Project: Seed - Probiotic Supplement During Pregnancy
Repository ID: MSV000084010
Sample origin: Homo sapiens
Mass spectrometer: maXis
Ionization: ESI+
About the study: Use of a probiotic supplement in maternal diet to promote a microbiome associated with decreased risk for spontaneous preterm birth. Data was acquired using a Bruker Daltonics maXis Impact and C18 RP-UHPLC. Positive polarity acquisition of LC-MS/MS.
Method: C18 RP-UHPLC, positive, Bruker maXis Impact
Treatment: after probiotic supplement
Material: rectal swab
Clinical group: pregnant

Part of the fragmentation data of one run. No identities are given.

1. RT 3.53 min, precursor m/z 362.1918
105.030 | 0.135; 106.039 | 0.097; 107.050 | 0.114; 107.089 | 0.135; 133.085 | 0.175; 137.058 | 0.156; 155.107 | 0.103; 170.997 | 0.118; 181.049 | 0.106; 207.099 | 0.118; 277.093 | 0.097; 346.135 | 0.100; 359.682 | 0.103; 362.190 | 1.000

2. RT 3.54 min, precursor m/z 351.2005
89.059 | 0.569; 133.087 | 0.361; 185.056 | 0.352; 193.084 | 0.248; 197.042 | 0.242; 207.032 | 0.248; 308.177 | 0.349; 333.168 | 0.266; 349.118 | 0.254; 349.168 | 1.000

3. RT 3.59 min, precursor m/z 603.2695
227.060 | 0.569; 228.064 | 0.057; 245.070 | 0.517; 246.074 | 0.057; 263.081 | 0.240; 264.086 | 0.030; 395.205 | 0.035; 415.165 | 1.000; 416.167 | 0.189; 417.171 | 0.040

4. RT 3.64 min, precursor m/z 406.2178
89.060 | 0.027; 95.090 | 0.025; 127.037 | 0.026; 133.085 | 0.034; 137.062 | 0.027; 149.060 | 0.034; 151.043 | 0.031; 233.074 | 0.029; 234.089 | 0.027; 389.197 | 0.024; 391.207 | 0.063; 403.709 | 0.024; 404.216 | 0.047; 406.217 | 1.000

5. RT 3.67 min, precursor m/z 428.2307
89.058 | 0.014; 133.086 | 0.018; 144.078 | 0.010; 177.115 | 0.008; 189.047 | 0.009; 233.070 | 0.009; 262.127 | 0.010; 277.098 | 0.018; 321.128 | 0.009; 425.219 | 0.037; 425.722 | 0.032; 426.226 | 0.014; 426.257 | 0.010; 428.230 | 1.000

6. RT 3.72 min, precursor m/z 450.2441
89.059 | 0.030; 94.065 | 0.012; 133.088 | 0.023; 177.110 | 0.019; 194.081 | 0.012; 225.148 | 0.012; 230.142 | 0.013; 233.071 | 0.024; 293.137 | 0.011; 403.202 | 0.011; 447.241 | 0.057; 447.737 | 0.040; 448.246 | 0.018; 450.244 | 1.000

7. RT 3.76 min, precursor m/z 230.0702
77.039 | 0.069; 100.991 | 0.065; 105.034 | 0.737; 106.037 | 0.059; 117.001 | 0.064; 145.018 | 0.104; 147.984 | 0.160; 149.060 | 0.265; 160.991 | 1.000; 161.994 | 0.063; 165.994 | 0.063; 179.001 | 0.589; 197.012 | 0.241; 215.023 | 0.073

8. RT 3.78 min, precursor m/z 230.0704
77.039 | 0.116; 105.034 | 0.949; 106.037 | 0.068; 117.002 | 0.077; 145.017 | 0.097; 147.984 | 0.175; 149.060 | 0.439; 160.991 | 1.000; 161.994 | 0.107; 163.029 | 0.061; 165.994 | 0.107; 179.001 | 0.551; 197.013 | 0.275; 215.024 | 0.105

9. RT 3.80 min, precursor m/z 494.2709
123.042 | 0.066; 133.086 | 0.014; 144.076 | 0.012; 177.110 | 0.011; 233.075 | 0.020; 249.043 | 0.015; 281.136 | 0.043; 282.140 | 0.013; 283.087 | 0.071; 285.022 | 0.014; 301.097 | 0.058; 491.260 | 0.025; 491.763 | 0.028; 494.270 | 1.000

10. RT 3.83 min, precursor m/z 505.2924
89.060 | 0.957; 133.086 | 1.000; 134.092 | 0.116; 144.078 | 0.330; 166.092 | 0.131; 177.113 | 0.676; 178.116 | 0.114; 221.140 | 0.150; 233.081 | 0.191; 251.159 | 0.197; 277.106 | 0.102; 278.114 | 0.104; 295.152 | 0.176; 503.276 | 0.098

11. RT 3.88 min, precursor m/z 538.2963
89.060 | 0.014; 124.079 | 0.013; 133.086 | 0.036; 329.084 | 0.018; 331.149 | 0.014; 337.108 | 0.015; 395.205 | 0.018; 477.245 | 0.125; 478.251 | 0.030; 479.230 | 0.021; 521.243 | 0.016; 535.295 | 0.024; 536.286 | 0.015; 538.296 | 1.000

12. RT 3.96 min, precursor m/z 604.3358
89.060 | 0.005; 144.077 | 0.007; 166.090 | 0.007; 177.110 | 0.011; 291.086 | 0.008; 293.168 | 0.006; 337.104 | 0.015; 377.159 | 0.006; 381.190 | 0.006; 601.329 | 0.013; 601.828 | 0.007; 602.308 | 0.008; 604.336 | 1.000

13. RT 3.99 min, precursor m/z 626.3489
337.107 | 0.025; 476.998 | 0.028; 477.989 | 0.035; 478.990 | 0.030; 541.007 | 0.089; 542.011 | 0.025; 559.019 | 0.039; 622.030 | 0.044; 623.032 | 0.803; 624.033 | 0.215; 626.349 | 1.000

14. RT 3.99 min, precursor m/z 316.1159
98.976 | 0.403; 105.034 | 0.290; 106.040 | 0.087; 107.049 | 0.723; 121.068 | 0.073; 149.060 | 1.000; 150.063 | 0.122; 158.997 | 0.293; 170.995 | 0.087; 182.997 | 0.244; 201.008 | 0.216; 231.020 | 0.172; 233.080 | 0.114; 249.079 | 0.079

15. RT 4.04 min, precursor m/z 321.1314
97.068 | 0.049; 105.035 | 0.060; 144.057 | 0.055; 164.107 | 0.057; 198.122 | 0.047; 275.175 | 0.051; 321.131 | 1.000

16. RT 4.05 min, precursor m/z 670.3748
89.059 | 0.059; 133.086 | 0.050; 167.074 | 0.019; 177.112 | 0.041; 249.145 | 0.076; 349.165 | 0.021; 361.163 | 0.017; 377.202 | 0.019; 434.066 | 0.016; 667.371 | 0.048; 667.870 | 0.016; 668.266 | 0.019; 668.365 | 0.019; 670.373 | 1.000

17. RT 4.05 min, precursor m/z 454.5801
99.042 | 0.450; 107.049 | 0.412; 133.086 | 1.000; 177.113 | 0.510; 179.001 | 0.331; 233.074 | 0.349; 249.144 | 0.346; 435.277 | 0.433; 436.278 | 0.334; 437.268 | 0.343; 451.225 | 0.292; 451.269 | 0.275; 452.234 | 0.853; 452.904 | 0.289

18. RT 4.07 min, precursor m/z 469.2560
87.045 | 0.106; 133.086 | 0.329; 149.061 | 0.094; 165.119 | 0.119; 199.141 | 0.090; 207.148 | 0.154; 233.080 | 0.185; 261.109 | 0.136; 299.197 | 0.120; 309.167 | 0.143; 393.211 | 0.105; 409.218 | 0.148; 466.262 | 0.103; 467.255 | 1.000

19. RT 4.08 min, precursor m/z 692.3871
89.059 | 0.068; 133.087 | 0.071; 155.099 | 0.047; 177.113 | 0.090; 277.099 | 0.034; 349.162 | 0.058; 349.200 | 0.087; 350.159 | 0.037; 351.212 | 0.043; 365.132 | 0.043; 375.182 | 0.032; 689.382 | 0.043; 690.337 | 0.037; 692.388 | 1.000

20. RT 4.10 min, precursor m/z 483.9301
89.059 | 0.294; 102.071 | 0.225; 105.031 | 0.179; 124.081 | 0.151; 133.085 | 0.411; 143.107 | 0.163; 144.078 | 0.191; 181.049 | 0.210; 207.060 | 0.181; 393.212 | 0.182; 481.275 | 0.597; 481.918 | 0.151; 482.259 | 0.379; 483.929 | 1.000

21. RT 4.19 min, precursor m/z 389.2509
235.095 | 0.118; 236.104 | 0.042; 373.199 | 0.046; 387.230 | 0.118; 389.251 | 1.000

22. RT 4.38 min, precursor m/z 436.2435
107.086 | 0.277; 114.066 | 1.000; 235.092 | 0.193; 313.140 | 0.200; 321.168 | 0.512; 335.186 | 0.288; 349.204 | 0.226; 367.209 | 0.286; 417.228 | 0.378; 419.281 | 0.301; 433.222 | 0.635; 433.260 | 0.754; 434.253 | 0.231; 436.241 | 0.743

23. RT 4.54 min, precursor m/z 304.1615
105.034 | 0.651; 160.992 | 1.000; 173.050 | 0.204; 179.001 | 0.729; 195.071 | 0.193; 197.013 | 0.431; 211.064 | 0.259; 213.081 | 0.145; 229.077 | 0.165; 235.102 | 0.124; 251.096 | 0.345; 269.106 | 0.462; 277.077 | 0.108; 287.116 | 0.141

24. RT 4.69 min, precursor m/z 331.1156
93.071 | 0.105; 105.033 | 0.070; 107.051 | 0.051; 107.086 | 0.082; 109.101 | 0.072; 129.070 | 0.043; 131.087 | 0.074; 147.115 | 0.043; 149.061 | 0.072; 165.140 | 0.056; 331.115 | 1.000

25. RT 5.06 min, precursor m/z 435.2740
105.034 | 0.023; 123.042 | 0.027; 125.095 | 0.037; 191.099 | 0.022; 249.145 | 0.032; 265.141 | 0.023; 305.164 | 0.021; 335.186 | 0.028; 337.205 | 0.037; 417.255 | 0.036; 419.286 | 0.023; 433.258 | 0.186; 435.270 | 1.000

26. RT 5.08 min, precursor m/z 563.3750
201.129 | 0.007; 261.147 | 0.006; 287.164 | 0.007; 337.103 | 0.008; 361.231 | 0.007; 363.212 | 0.008; 369.097 | 0.006; 385.318 | 0.013; 447.267 | 0.009; 449.263 | 0.006; 505.323 | 0.009; 560.336 | 0.023; 561.338 | 0.081; 563.375 | 1.000

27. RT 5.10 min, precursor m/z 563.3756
119.087 | 0.010; 125.095 | 0.009; 227.125 | 0.015; 265.138 | 0.011; 331.150 | 0.010; 335.188 | 0.010; 337.107 | 0.011; 445.254 | 0.017; 447.274 | 0.020; 489.288 | 0.009; 505.312 | 0.010; 561.342 | 0.121; 563.374 | 1.000

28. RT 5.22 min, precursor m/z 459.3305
179.066 | 0.030; 243.085 | 0.216; 269.135 | 0.056; 277.137 | 0.036; 280.269 | 0.078; 285.148 | 0.037; 341.161 | 0.156; 457.260 | 0.053; 457.318 | 0.129; 459.330 | 1.000

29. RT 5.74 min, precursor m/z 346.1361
95.087 | 0.040; 108.087 | 0.049; 136.922 | 1.000; 137.097 | 0.046; 138.919 | 0.081; 154.934 | 0.471; 172.942 | 0.113; 225.154 | 0.069; 305.108 | 0.100; 306.114 | 0.051; 323.125 | 0.047; 341.131 | 0.068

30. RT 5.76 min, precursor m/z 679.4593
335.222 | 0.023; 336.228 | 0.018; 337.103 | 0.043; 363.126 | 0.027; 365.134 | 0.078; 381.129 | 0.020; 382.140 | 0.016; 415.281 | 0.100; 676.383 | 0.019; 676.424 | 0.019; 677.385 | 0.098; 677.443 | 0.133; 677.896 | 0.089; 679.458 | 1.000

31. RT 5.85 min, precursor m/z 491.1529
105.034 | 0.688; 106.037 | 0.055; 149.060 | 0.962; 150.063 | 0.101; 160.991 | 0.231; 179.002 | 0.142; 197.013 | 0.075; 249.043 | 0.133; 267.054 | 0.099; 334.095 | 1.000; 335.098 | 0.108; 371.079 | 0.275; 475.106 | 0.636; 476.109 | 0.178

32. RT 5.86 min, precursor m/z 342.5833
105.034 | 1.000; 106.037 | 0.050; 149.060 | 0.646; 150.064 | 0.059; 176.999 | 0.066; 182.974 | 0.059; 194.974 | 0.082; 196.953 | 0.052; 204.968 | 0.095; 212.984 | 0.078; 220.990 | 0.133; 238.998 | 0.073; 265.015 | 0.131; 283.025 | 0.047

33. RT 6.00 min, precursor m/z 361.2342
149.058 | 0.039; 159.039 | 0.042; 187.073 | 0.048; 201.086 | 0.043; 213.087 | 0.042; 215.099 | 0.037; 217.082 | 0.147; 231.096 | 0.068; 249.146 | 0.053; 343.226 | 0.093; 361.231 | 1.000

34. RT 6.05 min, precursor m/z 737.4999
119.084 | 0.010; 141.089 | 0.011; 235.134 | 0.011; 337.102 | 0.018; 421.189 | 0.012; 674.297 | 0.011; 734.315 | 0.050; 734.419 | 0.011; 735.314 | 0.012; 735.410 | 0.010; 735.481 | 0.025; 737.499 | 1.000

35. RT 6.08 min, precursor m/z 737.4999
337.105 | 0.025; 423.238 | 0.016; 674.297 | 0.025; 734.315 | 0.032; 734.432 | 0.016; 735.314 | 0.017; 735.382 | 0.018; 735.459 | 0.029; 737.499 | 1.000

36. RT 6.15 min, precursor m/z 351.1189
80.947 | 0.060; 91.054 | 0.088; 149.063 | 0.043; 222.974 | 0.084; 240.984 | 0.069; 258.991 | 0.045; 277.002 | 0.042; 293.178 | 0.107; 311.147 | 0.044; 311.188 | 0.059; 351.120 | 1.000

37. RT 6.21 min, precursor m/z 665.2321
229.071 | 0.034; 258.149 | 0.036; 311.189 | 0.055; 335.122 | 0.036; 337.103 | 0.872; 338.108 | 0.181; 339.112 | 0.040; 351.077 | 0.041; 351.119 | 1.000; 352.123 | 0.262; 353.127 | 0.041; 357.145 | 0.233; 663.428 | 0.462; 665.236 | 0.043

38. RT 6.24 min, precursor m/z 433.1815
133.100 | 0.074; 255.968 | 0.068; 351.130 | 1.000; 352.132 | 0.210; 353.126 | 0.124; 369.139 | 0.803; 370.144 | 0.155; 371.139 | 0.074; 387.148 | 0.830; 388.150 | 0.094; 405.158 | 0.358; 406.158 | 0.098; 407.160 | 0.076; 423.176 | 0.089

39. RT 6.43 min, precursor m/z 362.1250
77.038 | 0.034; 105.033 | 1.000; 106.036 | 0.087; 160.990 | 0.177; 163.074 | 0.491; 164.077 | 0.068; 179.001 | 0.160; 197.009 | 0.045; 305.133 | 0.044

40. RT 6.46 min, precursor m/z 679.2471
309.170 | 0.031; 337.102 | 1.000; 338.105 | 0.231; 365.133 | 0.641; 366.136 | 0.126; 676.397 | 0.103; 677.396 | 0.042

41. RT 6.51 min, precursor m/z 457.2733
136.921 | 0.197; 154.930 | 0.107; 172.941 | 0.025; 255.229 | 0.015; 313.162 | 0.028; 333.139 | 0.129; 334.139 | 0.020; 351.145 | 0.094; 352.152 | 0.024; 369.159 | 0.095; 372.165 | 0.022; 454.186 | 0.062; 455.190 | 0.024; 457.272 | 1.000

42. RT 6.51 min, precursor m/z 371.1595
136.921 | 0.349; 149.059 | 0.051; 154.930 | 0.118; 355.952 | 0.051; 371.161 | 1.000

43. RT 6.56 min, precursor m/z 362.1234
77.038 | 0.037; 105.033 | 1.000; 106.035 | 0.081; 160.990 | 0.285; 163.074 | 0.463; 164.077 | 0.057; 178.999 | 0.182; 197.010 | 0.084; 215.020 | 0.035; 243.096 | 0.096

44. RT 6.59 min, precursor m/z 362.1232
105.032 | 1.000; 106.035 | 0.074; 160.989 | 0.325; 161.993 | 0.034; 163.073 | 0.513; 164.077 | 0.062; 179.000 | 0.207; 197.010 | 0.111; 215.020 | 0.034; 243.096 | 0.123

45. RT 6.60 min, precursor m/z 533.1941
105.032 | 0.941; 149.058 | 0.094; 160.990 | 0.182; 163.073 | 1.000; 164.077 | 0.128; 179.000 | 0.111; 301.106 | 0.211; 362.123 | 0.419; 381.096 | 0.420; 382.099 | 0.114; 399.108 | 0.283; 503.132 | 0.801; 504.135 | 0.235; 521.141 | 0.083

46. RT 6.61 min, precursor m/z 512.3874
102.090 | 0.102; 105.032 | 0.102; 123.115 | 0.156; 163.073 | 0.082; 255.229 | 0.418; 256.231 | 0.071; 312.287 | 1.000; 313.289 | 0.203; 338.301 | 0.056; 362.121 | 0.056; 381.097 | 0.037; 503.132 | 0.083; 504.134 | 0.037; 512.389 | 0.208

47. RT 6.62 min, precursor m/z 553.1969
133.082 | 0.027; 163.072 | 0.016; 233.075 | 0.037; 234.081 | 0.012; 333.089 | 0.291; 334.093 | 0.048; 431.162 | 0.162; 432.163 | 0.030; 549.984 | 0.013; 550.314 | 0.020; 551.311 | 0.210; 551.558 | 0.013; 551.646 | 0.131; 553.196 | 1.000

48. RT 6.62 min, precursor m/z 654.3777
89.058 | 0.049; 121.063 | 0.026; 133.084 | 0.065; 144.075 | 0.022; 177.110 | 0.026; 247.201 | 0.044; 335.157 | 0.023; 365.130 | 0.056; 407.200 | 0.019; 651.450 | 0.020; 652.035 | 0.091; 652.368 | 0.105; 652.705 | 0.059; 654.374 | 1.000

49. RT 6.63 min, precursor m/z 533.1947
105.032 | 0.773; 160.990 | 0.153; 163.074 | 0.950; 164.077 | 0.102; 179.000 | 0.087; 283.025 | 0.081; 301.106 | 0.222; 362.123 | 0.508; 381.096 | 0.414; 382.099 | 0.099; 399.107 | 0.323; 503.131 | 1.000; 504.134 | 0.290; 521.142 | 0.115

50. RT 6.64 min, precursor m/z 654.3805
89.060 | 0.019; 133.085 | 0.048; 144.074 | 0.016; 177.109 | 0.028; 247.202 | 0.024; 291.230 | 0.017; 365.133 | 0.022; 451.224 | 0.018; 651.393 | 0.018; 651.447 | 0.020; 652.035 | 0.139; 652.368 | 0.102; 652.703 | 0.069; 654.375 | 1.000

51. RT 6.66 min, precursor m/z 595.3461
89.059 | 0.023; 121.064 | 0.022; 124.080 | 0.011; 133.085 | 0.034; 144.077 | 0.014; 177.111 | 0.023; 247.203 | 0.018; 407.204 | 0.010; 451.227 | 0.021; 495.251 | 0.016; 592.409 | 0.012; 593.338 | 0.090; 593.673 | 0.087; 595.343 | 1.000

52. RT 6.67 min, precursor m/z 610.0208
89.059 | 0.022; 121.063 | 0.010; 133.085 | 0.030; 144.077 | 0.011; 177.111 | 0.013; 247.204 | 0.010; 407.200 | 0.008; 451.229 | 0.016; 495.251 | 0.008; 606.421 | 0.015; 607.425 | 0.015; 608.013 | 0.073; 608.347 | 0.062; 610.018 | 1.000

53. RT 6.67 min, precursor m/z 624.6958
477.986 | 0.044; 540.002 | 0.128; 558.013 | 0.043; 622.024 | 1.000; 623.027 | 0.187; 624.694 | 0.229

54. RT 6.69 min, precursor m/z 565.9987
89.060 | 0.028; 121.065 | 0.021; 133.086 | 0.054; 177.113 | 0.018; 233.071 | 0.014; 247.206 | 0.018; 407.204 | 0.016; 451.229 | 0.020; 562.400 | 0.013; 563.401 | 0.041; 563.493 | 0.029; 563.992 | 0.143; 564.326 | 0.113; 565.996 | 1.000

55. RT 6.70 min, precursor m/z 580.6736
89.060 | 0.030; 121.064 | 0.020; 133.086 | 0.065; 177.113 | 0.022; 233.070 | 0.021; 247.203 | 0.020; 407.205 | 0.028; 451.229 | 0.019; 536.644 | 0.017; 578.365 | 0.194; 578.666 | 0.116; 578.866 | 0.102; 579.000 | 0.097; 580.672 | 1.000

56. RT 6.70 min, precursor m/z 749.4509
89.060 | 0.014; 102.068 | 0.006; 121.065 | 0.008; 124.081 | 0.006; 133.086 | 0.035; 165.092 | 0.005; 177.112 | 0.014; 247.207 | 0.016; 291.232 | 0.013; 706.392 | 0.005; 746.442 | 0.012; 746.944 | 0.013; 747.445 | 0.007; 749.448 | 1.000

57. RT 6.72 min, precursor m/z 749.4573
89.061 | 0.013; 121.066 | 0.007; 133.088 | 0.018; 177.114 | 0.012; 247.208 | 0.012; 291.236 | 0.008; 746.446 | 0.012; 746.948 | 0.011; 747.453 | 0.007; 749.455 | 1.000

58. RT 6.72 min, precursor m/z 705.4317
89.061 | 0.013; 121.066 | 0.009; 124.082 | 0.006; 133.088 | 0.029; 165.093 | 0.007; 177.114 | 0.012; 247.208 | 0.011; 291.234 | 0.012; 365.141 | 0.008; 702.420 | 0.014; 702.920 | 0.010; 703.426 | 0.006; 705.428 | 1.000

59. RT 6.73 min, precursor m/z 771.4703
89.061 | 0.015; 121.066 | 0.008; 124.084 | 0.007; 133.087 | 0.025; 177.114 | 0.009; 247.209 | 0.011; 291.233 | 0.011; 705.433 | 0.019; 705.931 | 0.010; 727.441 | 0.008; 768.457 | 0.015; 768.965 | 0.015; 769.467 | 0.009; 771.468 | 1.000

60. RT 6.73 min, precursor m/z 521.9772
89.060 | 0.056; 121.068 | 0.026; 133.087 | 0.040; 233.073 | 0.047; 241.220 | 0.031; 407.209 | 0.033; 490.318 | 0.030; 518.382 | 0.083; 519.335 | 0.030; 519.382 | 0.353; 519.970 | 0.265; 520.306 | 0.219; 520.386 | 0.047; 521.975 | 1.000
